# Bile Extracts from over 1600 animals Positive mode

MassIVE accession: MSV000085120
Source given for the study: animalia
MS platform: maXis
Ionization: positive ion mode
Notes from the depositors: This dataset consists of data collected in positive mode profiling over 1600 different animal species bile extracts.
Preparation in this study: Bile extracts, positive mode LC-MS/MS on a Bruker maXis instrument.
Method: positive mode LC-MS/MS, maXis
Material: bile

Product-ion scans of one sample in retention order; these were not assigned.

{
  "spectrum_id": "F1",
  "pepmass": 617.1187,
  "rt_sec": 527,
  "msms": [[223.0636, 124], [224.0653, 43], [225.0593, 115], [227.0379, 50], [285.0072, 44], [299.0638, 130], [300.0612, 110], [301.0546, 116], [355.0658, 56], [356.0605, 48], [357.0693, 134], [358.0709, 76], [614.3394, 46], [617.1174, 999]]
}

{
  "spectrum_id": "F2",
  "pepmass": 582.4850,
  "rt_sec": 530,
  "msms": [[109.1039, 36], [262.2499, 36], [264.2660, 212], [265.2426, 48], [265.2708, 60], [282.2782, 193], [283.2816, 68], [300.2855, 177], [301.2920, 55], [310.3089, 34], [318.3081, 60], [562.5234, 84], [563.5052, 45], [582.4769, 999]]
}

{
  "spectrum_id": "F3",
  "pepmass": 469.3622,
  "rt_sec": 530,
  "msms": [[105.0347, 64], [159.0607, 53], [173.0979, 53], [189.0141, 133], [209.1296, 87], [213.1700, 71], [227.1461, 72], [251.1419, 44], [309.2384, 44], [329.1674, 106], [337.2393, 45], [338.2457, 92], [413.2577, 50], [469.3611, 999]]
}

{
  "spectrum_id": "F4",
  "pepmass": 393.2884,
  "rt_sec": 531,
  "msms": [[169.0729, 51], [182.0886, 24], [183.0569, 27], [184.0742, 44], [196.1025, 35], [206.0821, 60], [207.0917, 92], [208.0965, 26], [211.0848, 68], [224.0866, 26], [373.2450, 20], [375.2794, 49], [376.2755, 22], [393.2885, 999]]
}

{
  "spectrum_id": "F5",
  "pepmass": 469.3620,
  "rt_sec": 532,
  "msms": [[123.0785, 51], [158.0852, 73], [161.0812, 57], [175.1133, 82], [185.1347, 67], [189.0148, 65], [198.1590, 54], [199.1571, 57], [228.1485, 52], [229.1536, 62], [337.2307, 52], [413.2755, 54], [467.0967, 102], [469.3633, 999]]
}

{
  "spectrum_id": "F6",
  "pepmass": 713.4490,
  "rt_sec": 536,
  "msms": [[184.0694, 72], [283.1087, 28], [301.1178, 999], [302.1234, 131], [303.1141, 49], [345.1057, 90], [669.4584, 218], [670.4612, 94], [671.4632, 35], [713.4471, 86]]
}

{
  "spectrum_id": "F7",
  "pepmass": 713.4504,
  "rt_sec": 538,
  "msms": [[146.9770, 39], [184.0723, 114], [283.1080, 34], [301.1178, 999], [302.1199, 136], [303.0901, 23], [303.1194, 45], [345.1064, 101], [655.4789, 23], [669.4551, 197], [670.4656, 105], [671.4201, 24], [671.4772, 30], [711.5281, 28]]
}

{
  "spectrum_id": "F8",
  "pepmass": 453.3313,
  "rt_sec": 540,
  "msms": [[107.0894, 39], [173.0961, 51], [173.1175, 45], [185.0728, 52], [187.0347, 999], [188.0399, 115], [364.2919, 210], [365.3002, 49], [370.3529, 47], [379.8023, 39], [392.2985, 64], [420.2808, 44], [422.3417, 74], [451.3699, 45]]
}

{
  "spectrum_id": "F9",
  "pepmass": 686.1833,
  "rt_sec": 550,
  "msms": [[223.0630, 955], [224.0645, 233], [225.0448, 605], [285.0089, 236], [299.0617, 999], [300.0597, 316], [355.0688, 947], [356.0703, 356], [357.0669, 201], [359.0262, 320], [371.1031, 162], [429.0804, 168], [546.4813, 187], [547.4856, 188]]
}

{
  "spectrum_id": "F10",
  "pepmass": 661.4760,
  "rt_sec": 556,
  "msms": [[103.0543, 21], [139.1135, 24], [160.1199, 23], [184.0780, 20], [321.2407, 29], [326.2126, 24], [327.2362, 33], [337.2795, 40], [377.2863, 30], [592.5173, 37], [658.5087, 29], [659.3400, 25], [659.5190, 245], [661.4753, 999]]
}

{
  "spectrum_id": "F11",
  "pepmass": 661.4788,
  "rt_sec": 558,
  "msms": [[121.1047, 32], [264.2623, 48], [321.2383, 81], [327.2234, 42], [337.2802, 92], [359.2514, 54], [377.2629, 37], [533.3865, 40], [592.5296, 70], [593.5338, 79], [657.5059, 31], [658.5078, 165], [659.5177, 517], [661.4811, 999]]
}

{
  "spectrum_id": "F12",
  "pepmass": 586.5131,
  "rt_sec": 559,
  "msms": [[121.0977, 68], [147.1055, 61], [151.0741, 61], [164.0676, 141], [166.0876, 80], [178.0911, 118], [204.0611, 115], [206.0839, 81], [264.2646, 122], [265.2633, 97], [321.1168, 95], [584.4443, 125], [584.4998, 271], [586.5109, 999]]
}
